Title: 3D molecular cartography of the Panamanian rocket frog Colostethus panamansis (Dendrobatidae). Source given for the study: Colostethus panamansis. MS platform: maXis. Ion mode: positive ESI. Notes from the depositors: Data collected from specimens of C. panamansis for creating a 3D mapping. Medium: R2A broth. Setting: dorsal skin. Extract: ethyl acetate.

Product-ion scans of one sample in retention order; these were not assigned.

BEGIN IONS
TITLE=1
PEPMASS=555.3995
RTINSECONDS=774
553.6450 8
553.3339 9
497.4106 8
488.3715 20
487.3716 41
439.0881 8
405.2206 8
365.1889 9
352.3366 10
336.2966 9
335.2879 12
323.1584 8
293.1065 7
284.9980 8
269.1479 11
265.0692 8
235.0965 14
207.0375 8
205.1286 12
204.1319 19
147.0815 8
144.0882 8
137.0711 7
136.1195 8
136.0642 100
133.0993 7
133.0804 9
95.0778 8
END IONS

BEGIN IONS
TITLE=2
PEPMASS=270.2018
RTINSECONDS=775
227.1477 7
226.1518 30
225.1584 100
224.1291 8
208.1523 4
208.1337 4
207.1487 30
183.0801 3
182.1182 4
180.1174 4
177.0884 5
172.1188 4
172.0914 4
171.1198 4
169.1099 6
169.0832 6
168.1013 49
167.1173 22
167.0906 4
167.0715 5
150.0936 5
149.0625 4
141.1275 4
140.1064 10
126.0923 9
125.0699 4
122.0697 4
98.0592 6
END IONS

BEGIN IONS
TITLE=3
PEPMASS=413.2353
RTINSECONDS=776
302.1430 8
301.1387 100
190.0201 6
189.0130 27
171.0081 4
END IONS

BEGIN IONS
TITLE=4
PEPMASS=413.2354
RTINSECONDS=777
302.1438 11
301.1394 100
189.0164 35
171.0030 4
144.0800 16
END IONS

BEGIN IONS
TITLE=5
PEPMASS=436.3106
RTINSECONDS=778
434.2881 5
434.1950 5
400.2857 7
399.2778 8
399.1310 4
391.2191 9
390.2132 4
351.2092 5
320.2124 7
319.0850 4
303.1688 5
295.2200 8
283.1402 4
268.2066 5
251.1246 7
235.0870 7
229.0528 7
197.0650 8
193.0854 5
187.0336 7
179.1407 5
179.0370 26
167.0409 10
149.0236 100
135.0815 5
125.0198 5
120.0084 5
97.1023 7
END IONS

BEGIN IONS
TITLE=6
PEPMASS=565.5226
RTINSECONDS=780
353.1534 6
327.3390 21
311.3108 26
310.3649 4
310.3107 93
309.3273 16
301.2007 5
300.3125 7
299.3002 12
283.2856 20
282.2806 100
281.2936 22
281.2210 6
253.1447 4
224.0952 4
221.0802 5
201.0182 4
191.1139 4
182.0842 4
176.1139 4
174.1098 6
151.1138 5
138.0855 4
123.1201 4
123.0493 5
115.0848 5
97.0673 5
95.0880 4
END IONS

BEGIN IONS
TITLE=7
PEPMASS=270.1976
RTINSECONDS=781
231.1266 4
228.1140 3
227.1441 11
226.1449 29
225.1583 100
224.1658 4
224.1298 7
210.1174 3
207.1454 30
191.1443 4
180.1231 4
179.1122 6
169.1050 15
169.0857 9
168.1013 59
167.1181 24
167.0618 8
141.1098 4
140.1065 19
126.0917 6
122.0954 3
112.0730 3
98.0602 9
97.0629 4
END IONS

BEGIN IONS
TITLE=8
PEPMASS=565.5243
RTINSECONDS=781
506.3864 4
504.3029 4
485.3146 4
466.3133 4
328.3369 10
327.3366 24
324.1621 6
312.3153 4
311.3098 16
310.3078 97
309.3285 25
300.3143 7
299.3093 11
295.1534 5
291.2483 4
283.2833 20
282.2792 100
282.2028 4
281.2966 10
217.1447 5
196.8609 4
186.1156 4
183.1376 5
177.1318 4
173.0753 9
149.0972 5
148.0871 5
124.1206 6
END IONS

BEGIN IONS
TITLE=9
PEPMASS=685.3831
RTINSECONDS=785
592.2491 56
497.2839 56
496.2661 71
491.0562 56
413.3115 49
410.2694 62
401.1656 51
359.0545 79
359.0258 93
326.2709 85
323.1081 49
311.0919 49
299.0628 83
293.1755 55
285.1179 51
241.1027 54
240.2339 53
227.2050 56
227.0241 59
218.1927 57
209.0768 48
193.0796 100
190.0895 72
188.0963 54
175.1139 49
148.0904 48
133.0892 51
99.1191 72
END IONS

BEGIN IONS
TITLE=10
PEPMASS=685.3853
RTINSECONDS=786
683.5709 63
683.4582 72
669.4563 60
631.3502 61
609.3963 64
591.3086 80
553.3419 70
547.3237 70
529.4535 59
503.1579 64
484.1452 66
416.2574 61
385.1855 64
363.1749 90
333.0563 75
262.1157 100
254.8183 73
243.1651 94
239.0884 77
234.1203 59
225.0731 91
225.0514 67
223.0708 60
184.0349 82
181.0817 63
163.1114 63
137.0539 69
123.0351 75
END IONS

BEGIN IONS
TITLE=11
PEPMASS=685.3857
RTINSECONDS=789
683.0366 19
682.2803 25
671.4929 19
666.4551 22
664.4409 47
641.0212 20
639.5378 19
627.4027 22
609.4061 53
608.4052 34
553.3348 95
552.3362 40
541.4547 19
497.2601 31
496.2704 100
478.2580 25
440.2106 38
439.2115 41
399.2260 22
365.1909 23
319.2812 20
249.1474 24
237.1115 18
179.0688 18
152.0555 20
133.0906 22
123.0773 24
115.0749 20
END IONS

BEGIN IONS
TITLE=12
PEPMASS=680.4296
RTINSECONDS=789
665.4633 8
664.4542 15
663.4509 42
609.3995 9
608.3940 34
607.3901 70
553.3317 8
552.3284 37
551.3264 84
497.2781 4
496.2700 26
495.2666 100
440.2045 5
439.2015 26
383.1444 5
197.0742 3
END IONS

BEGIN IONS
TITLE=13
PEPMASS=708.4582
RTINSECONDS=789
705.4849 6
686.4395 6
664.4609 36
663.4540 28
650.4944 6
609.3900 7
608.3923 39
607.3906 100
566.3498 6
553.3292 12
552.3365 28
551.3291 51
506.4168 6
497.2563 8
496.2638 15
495.2664 72
455.2145 6
439.2035 23
428.3225 6
348.2299 6
310.3119 6
295.1545 8
279.1153 7
277.2284 7
248.0818 6
223.0917 6
171.0139 7
137.1273 8
END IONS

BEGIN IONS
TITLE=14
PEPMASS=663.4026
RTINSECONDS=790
661.4399 4
609.4000 5
608.3937 13
607.3948 29
553.3341 5
552.3381 8
551.3247 37
496.2747 27
495.2639 100
447.3773 4
440.2004 9
439.2006 24
383.1631 5
383.1329 12
382.2101 5
305.1722 4
297.1699 4
295.1612 5
294.1761 4
293.1682 5
284.2724 4
281.1703 4
255.1209 4
251.1138 4
195.1011 5
182.0480 5
175.1338 5
136.0681 9
END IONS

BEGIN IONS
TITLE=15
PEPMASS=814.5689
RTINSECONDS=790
799.5457 4
773.4596 4
750.5219 4
731.6375 4
727.4740 5
641.1774 6
545.2972 5
483.9404 4
457.3218 4
413.2523 5
399.2093 4
372.1264 4
359.2939 4
359.2041 4
354.2389 4
343.1755 4
295.1124 4
271.2271 7
265.1581 4
228.2058 29
227.2000 100
201.1852 7
200.1745 4
199.1689 16
192.1502 5
173.1181 4
157.1519 7
157.0899 8
END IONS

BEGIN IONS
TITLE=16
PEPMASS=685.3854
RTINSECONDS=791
665.4663 42
609.3900 62
608.4030 38
553.3417 52
552.3331 88
551.3234 31
497.2657 76
496.2696 100
495.2776 31
440.2042 45
225.0433 29
END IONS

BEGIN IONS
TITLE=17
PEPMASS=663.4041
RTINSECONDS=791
661.4709 6
608.3919 13
607.3909 21
553.3322 10
552.3336 18
551.3276 56
497.2686 5
496.2676 27
495.2641 100
440.2065 10
439.2032 35
END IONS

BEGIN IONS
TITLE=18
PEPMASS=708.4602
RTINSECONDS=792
706.5019 4
706.3419 4
705.5036 12
665.4507 10
664.4559 31
663.4542 59
609.4031 12
608.3891 40
607.3884 95
588.5494 5
553.3311 12
552.6733 3
552.3344 39
551.9722 5
551.3255 97
498.2783 3
497.2678 5
496.2678 35
496.1983 5
495.2646 100
459.2245 4
440.2060 8
439.1979 13
383.1424 5
227.1976 7
225.0403 4
153.0447 3
99.0433 4
END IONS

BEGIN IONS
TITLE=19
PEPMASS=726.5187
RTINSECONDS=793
687.4335 8
686.4349 28
685.4357 60
608.3901 3
228.2020 13
227.1997 100
END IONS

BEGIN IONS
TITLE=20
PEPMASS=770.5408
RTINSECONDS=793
714.4843 4
686.4484 4
651.5030 4
563.3737 5
505.1721 4
485.2789 4
405.2804 4
394.2919 5
390.1872 4
341.1653 4
287.0858 5
279.2262 4
254.2120 4
252.1789 4
228.2015 20
227.1990 100
200.1705 4
199.1670 18
197.0803 6
179.0717 4
177.1183 4
146.9998 4
133.0891 8
123.0820 4
117.0867 4
111.0859 4
97.1028 4
95.0831 4
END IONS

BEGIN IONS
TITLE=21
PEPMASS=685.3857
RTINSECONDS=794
665.4598 39
609.3951 40
608.3987 23
553.3384 40
552.3304 41
497.2734 49
496.2665 48
495.2667 18
228.2040 17
227.1993 100
END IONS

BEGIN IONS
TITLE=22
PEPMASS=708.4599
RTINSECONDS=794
706.4842 3
705.5139 5
687.4486 4
665.4560 7
664.4597 25
663.4528 52
610.3964 4
609.3887 11
608.3975 44
607.3911 100
553.3400 5
552.3311 38
551.3295 92
497.2756 5
496.2660 30
495.2655 95
440.2051 4
439.2012 19
END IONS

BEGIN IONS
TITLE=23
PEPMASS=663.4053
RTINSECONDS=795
661.4813 4
608.3964 11
607.3919 31
552.3293 15
551.3256 56
497.2668 6
496.2705 21
495.2646 100
440.2022 10
439.2023 32
384.1461 4
383.1385 8
END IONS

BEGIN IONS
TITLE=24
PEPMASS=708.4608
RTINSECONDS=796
706.5060 3
705.5210 5
687.4374 4
665.4606 4
664.4576 28
663.4523 83
637.5284 3
609.3958 9
608.3984 41
607.3901 100
554.3514 4
553.3284 3
552.3303 35
551.4057 4
551.3270 93
497.2713 3
496.2686 26
495.2672 90
440.2025 6
439.2043 13
117.0892 3
END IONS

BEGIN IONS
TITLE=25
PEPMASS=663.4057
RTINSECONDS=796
609.4011 4
608.3953 12
607.3904 26
553.3323 5
552.3286 22
551.3265 54
497.2717 10
496.2706 29
495.2654 100
440.2060 8
439.2028 34
383.1397 10
END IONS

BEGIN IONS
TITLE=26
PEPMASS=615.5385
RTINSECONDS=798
613.5604 100
589.1935 38
569.2780 33
560.5187 41
559.5159 61
553.3021 39
549.4779 40
527.4557 46
503.3083 38
424.1290 35
388.1319 38
353.2787 41
327.1779 33
319.2011 45
314.1196 35
311.1482 34
309.1867 41
251.1846 34
223.0992 88
198.0742 43
175.1373 67
157.1215 33
149.0462 52
147.0050 58
133.0908 34
127.0609 59
124.0818 37
116.0769 42
END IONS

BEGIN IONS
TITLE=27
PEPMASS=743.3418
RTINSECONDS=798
740.5484 5
703.4329 4
687.4482 11
686.4360 48
685.5487 5
685.4339 100
625.4240 4
559.5153 4
491.3135 5
467.3184 6
439.1906 4
419.0138 5
369.7818 4
362.3143 6
314.7754 16
312.2862 5
311.2941 12
281.1358 4
273.2503 8
254.8182 5
249.1120 5
237.1052 6
200.0623 6
183.0636 5
177.1596 5
164.0783 6
160.1198 4
115.0869 5
END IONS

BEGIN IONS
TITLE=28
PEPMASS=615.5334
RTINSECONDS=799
613.5641 100
559.5104 100
558.9644 46
557.4962 52
503.2845 60
501.3983 51
487.4192 58
480.3867 48
475.3929 50
463.1814 52
421.2436 46
413.1266 48
399.3240 66
390.1865 46
363.1418 50
334.2903 48
331.2002 58
311.3083 59
300.3018 50
299.3262 54
267.9257 59
233.1525 81
223.0995 52
216.9187 48
201.0111 48
198.8557 56
195.0983 55
147.1190 49
END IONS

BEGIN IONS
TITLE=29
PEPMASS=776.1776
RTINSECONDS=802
445.1196 6
430.0872 7
429.0868 27
415.0350 7
375.0792 6
373.0876 13
372.1004 11
371.1015 33
361.0278 6
360.0243 14
359.0268 44
357.0663 26
356.0691 35
355.0680 100
341.0183 8
303.0192 8
301.0598 10
300.0622 12
299.0599 65
297.0800 13
286.0106 7
285.0070 31
281.0507 11
268.9783 7
225.0400 16
224.0650 8
223.0632 37
167.0543 23
END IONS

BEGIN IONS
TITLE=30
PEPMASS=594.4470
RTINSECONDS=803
327.3371 6
310.3087 11
309.3317 5
228.2032 15
227.1992 100
END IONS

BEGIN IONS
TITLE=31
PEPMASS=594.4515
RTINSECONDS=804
311.3128 4
310.3083 16
228.2026 12
227.1997 100
END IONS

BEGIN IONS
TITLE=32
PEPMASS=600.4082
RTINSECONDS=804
598.4457 53
598.3843 50
598.2094 51
597.4439 93
544.9489 43
544.3037 51
535.0155 47
418.2145 47
410.2262 63
399.2854 52
354.3333 43
345.1460 43
319.2944 54
283.1169 55
273.1814 67
268.1182 42
267.1526 43
255.1347 44
227.1628 46
226.1747 100
213.1556 49
206.1536 44
205.1044 42
203.0268 44
171.0635 42
164.0774 51
135.0766 47
97.0626 54
END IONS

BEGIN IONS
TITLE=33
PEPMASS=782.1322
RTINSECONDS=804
431.0825 16
375.0774 23
374.1026 18
373.0927 41
372.0966 20
371.1015 14
362.0236 16
361.0264 45
360.0631 12
360.0336 21
359.0614 23
359.0268 28
358.0685 36
357.0660 100
356.0715 55
355.0667 56
302.0587 23
301.0577 42
300.0623 39
299.0593 51
287.0053 16
285.0081 15
227.0476 13
225.0592 15
225.0424 15
224.0627 18
223.0623 26
167.0559 30
END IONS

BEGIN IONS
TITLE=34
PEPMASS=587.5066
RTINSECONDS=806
585.5336 85
585.4912 77
585.4476 100
522.5541 71
507.2753 50
503.3084 54
497.1228 60
488.4073 46
470.1816 56
415.1621 46
371.1637 69
315.1856 94
300.3207 63
283.0823 58
265.2619 54
187.1036 57
181.0934 54
167.0963 56
165.0914 52
123.0795 54
END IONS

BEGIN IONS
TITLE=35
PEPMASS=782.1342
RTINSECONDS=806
447.1197 20
445.1252 21
430.0901 18
429.0887 16
374.0976 21
373.0934 44
371.1031 30
362.0254 33
361.0283 67
360.0260 29
359.0280 50
358.0713 42
357.0676 76
356.0706 66
355.0689 100
305.0179 16
301.0566 47
300.0624 49
299.0587 66
286.0126 22
285.0125 17
283.0484 20
240.0928 19
228.0367 19
225.0457 25
223.0641 44
167.0565 26
149.0449 17
END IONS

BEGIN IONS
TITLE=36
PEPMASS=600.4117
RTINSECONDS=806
598.4187 37
597.4330 100
567.4239 39
529.7374 34
467.2565 31
423.3861 31
402.3377 48
361.2441 35
348.2602 37
319.3028 41
305.2105 44
293.1599 36
281.2294 42
281.1040 38
279.1171 30
267.1173 45
255.0259 37
233.1468 41
233.0437 35
232.1447 35
227.1927 43
226.1752 68
217.1011 31
213.1170 42
209.0696 42
203.1807 37
137.0979 33
105.0706 40
END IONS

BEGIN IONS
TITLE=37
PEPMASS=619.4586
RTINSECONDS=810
617.5856 38
617.4809 20
616.5814 75
615.5950 11
594.3967 7
562.3218 7
559.5139 20
558.0106 11
540.0099 32
517.3891 7
505.3120 14
477.9917 15
475.9906 11
456.2807 7
455.9874 9
413.9699 7
394.2343 7
377.3283 14
376.3177 97
306.1758 8
266.1707 100
256.0668 7
235.0895 7
199.0621 8
157.1312 9
149.9527 9
147.9951 7
127.0586 8
END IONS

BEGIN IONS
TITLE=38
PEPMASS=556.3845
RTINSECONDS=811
556.3768 68
554.5735 60
553.5256 53
553.4122 64
523.2689 75
511.4055 64
487.3790 52
441.2957 58
366.1928 56
328.1193 55
325.1512 54
301.0309 59
285.0180 76
259.0807 55
252.1359 52
251.1237 54
237.1017 66
224.0663 68
221.0792 67
217.1069 60
188.0498 67
181.0458 66
179.1424 72
178.0907 61
169.0886 64
123.0652 100
111.0448 58
100.0752 59
END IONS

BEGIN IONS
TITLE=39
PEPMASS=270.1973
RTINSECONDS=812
230.1405 5
227.1414 4
226.1463 21
225.1593 100
224.1207 4
208.1498 6
207.1476 14
179.1228 5
177.1310 3
169.0978 3
168.1000 38
167.1164 8
150.0895 6
140.1075 14
126.0943 10
98.0621 3
END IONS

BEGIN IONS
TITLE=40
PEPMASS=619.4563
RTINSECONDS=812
617.5882 31
617.4960 11
616.5815 87
615.5967 12
560.5146 10
559.5186 30
558.4979 9
539.9997 20
477.9837 17
415.3149 10
397.1791 9
394.1974 11
393.9808 9
377.3256 13
376.3189 69
371.0839 11
312.3027 9
301.1814 11
295.1163 11
267.1760 11
266.1728 100
265.1496 11
227.1919 11
193.0801 9
164.9590 12
124.0893 10
123.0439 13
115.0719 11
END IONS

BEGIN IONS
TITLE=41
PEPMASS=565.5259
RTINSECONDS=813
563.3969 3
562.4202 3
448.3550 4
417.1671 3
408.2776 4
376.3478 3
341.1555 6
327.8763 4
327.3312 11
311.3126 13
310.3668 4
310.3114 96
309.3220 26
307.1465 4
300.3114 11
299.3034 20
283.2807 10
282.2788 100
281.2950 16
279.3131 5
249.1456 3
239.1237 3
210.0826 5
173.0847 8
163.0791 3
END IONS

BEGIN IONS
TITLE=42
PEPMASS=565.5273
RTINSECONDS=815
563.3169 3
509.2346 4
508.3660 3
435.1986 4
368.2089 3
357.2574 4
336.3180 3
329.3446 4
328.3417 3
327.3434 6
321.1325 4
312.3127 4
311.3141 16
310.3087 100
309.3268 14
299.3072 16
299.2073 5
283.2836 8
282.2776 69
281.2969 16
237.1183 4
211.0918 5
209.1119 4
209.0752 6
171.1387 4
139.0742 6
123.0434 4
113.0583 4
END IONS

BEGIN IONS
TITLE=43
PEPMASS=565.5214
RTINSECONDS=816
563.3748 5
477.1995 5
376.3149 4
364.2272 4
356.9622 5
328.3470 4
327.3412 10
327.2893 4
311.3127 20
310.3102 61
309.3242 19
300.3134 7
299.3038 12
285.1811 5
283.2815 26
282.2784 100
281.2959 16
275.0812 4
267.0627 4
235.0989 4
211.0961 4
197.0783 5
182.1880 5
171.1433 6
167.0748 4
137.0944 5
133.0712 4
123.0770 4
END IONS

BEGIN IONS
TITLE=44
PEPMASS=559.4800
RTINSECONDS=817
557.4456 100
538.2839 38
523.2912 33
522.2463 32
503.3174 38
445.2360 33
439.8049 36
425.0611 32
389.0347 44
376.8192 32
311.1008 32
295.1432 34
290.1121 37
279.1117 65
277.1882 37
254.9868 31
237.1192 57
234.1870 43
211.1371 59
197.0629 34
195.1038 32
194.0544 33
189.0412 42
177.2092 50
161.1364 32
123.0383 36
117.0915 42
104.9920 53
END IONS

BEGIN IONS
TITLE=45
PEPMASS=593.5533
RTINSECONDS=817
590.5639 5
588.5430 4
557.3497 3
545.4250 4
541.5349 3
516.4586 3
466.2408 3
429.3325 4
375.1263 3
327.3351 19
311.3137 11
310.3096 100
309.3257 34
241.2500 4
227.2035 5
226.1812 3
220.2232 4
209.1130 4
209.0772 3
208.1701 4
195.1197 4
191.0668 4
177.0846 3
162.9494 4
157.0891 5
149.1336 3
139.0753 4
132.9857 3
END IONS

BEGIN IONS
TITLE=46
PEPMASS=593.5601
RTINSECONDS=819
550.9903 4
535.2645 4
533.2471 4
417.0540 4
367.2161 4
338.3357 6
328.3294 9
327.3374 20
327.1219 4
311.3145 21
310.3082 100
309.3241 26
283.2778 6
282.2784 6
277.0660 4
273.0272 4
271.1076 4
269.0908 4
263.0944 4
237.0878 4
235.1301 6
227.2013 4
209.0764 4
195.0947 8
193.0835 4
180.1225 5
167.0672 4
131.0336 4
END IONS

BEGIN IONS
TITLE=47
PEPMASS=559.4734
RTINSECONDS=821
557.4356 100
557.3271 12
556.4284 14
495.3398 16
478.2147 13
467.1862 12
441.3405 17
432.2797 15
431.2255 18
403.2409 13
381.1853 13
365.1985 13
329.1583 12
310.3147 17
307.1216 13
289.1468 14
251.1306 13
233.0718 12
232.0956 13
229.0430 14
221.1432 15
221.1108 12
216.1361 12
211.0954 12
197.0732 26
186.0501 12
178.0151 15
123.0436 16
END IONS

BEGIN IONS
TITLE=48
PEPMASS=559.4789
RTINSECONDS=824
557.4360 100
504.4135 10
503.2850 10
499.3690 33
431.1898 13
413.1911 9
309.1273 13
301.1384 10
284.2779 10
273.1787 26
263.0901 14
239.0481 11
207.1546 14
207.0950 9
197.0771 11
176.1786 11
173.1040 13
122.0672 19
115.0759 12
END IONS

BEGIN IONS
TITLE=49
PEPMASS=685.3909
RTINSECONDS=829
683.5424 53
682.2788 40
670.4705 38
529.4395 38
483.2159 40
477.3859 58
447.1050 44
431.0911 34
429.0894 78
419.0026 45
407.2167 35
362.0158 34
359.0261 90
355.0746 100
307.1141 52
295.1490 45
251.0839 49
249.1512 37
239.2471 34
239.1362 42
239.0944 44
237.1409 43
226.0382 73
211.0879 40
206.0758 34
157.1161 36
112.1029 49
102.1279 54
END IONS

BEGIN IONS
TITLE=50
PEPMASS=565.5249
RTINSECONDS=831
562.5331 7
562.3821 9
531.1708 7
521.3063 6
503.2886 6
477.2127 8
337.3548 6
327.3368 18
311.3227 12
310.3093 100
309.3250 11
299.3009 32
293.1469 6
283.3207 7
283.2760 10
282.3211 7
282.2791 75
281.2880 15
242.2803 6
237.0727 6
221.1106 7
197.0996 7
181.0866 7
137.0948 8
129.0674 6
123.0395 7
104.0227 7
98.0334 6
END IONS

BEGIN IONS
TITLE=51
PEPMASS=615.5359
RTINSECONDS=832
613.5514 40
613.4750 19
573.3564 22
571.4756 21
547.2399 19
541.2960 22
499.3990 19
442.1931 23
327.1416 19
315.3143 19
314.2350 21
311.1079 32
309.1386 20
297.1408 19
294.1817 19
273.1779 100
259.1262 19
259.0217 19
237.1257 18
223.0931 23
217.1997 21
212.9872 21
193.0767 24
181.1016 20
167.0704 25
157.0833 22
149.0588 23
126.0947 25
END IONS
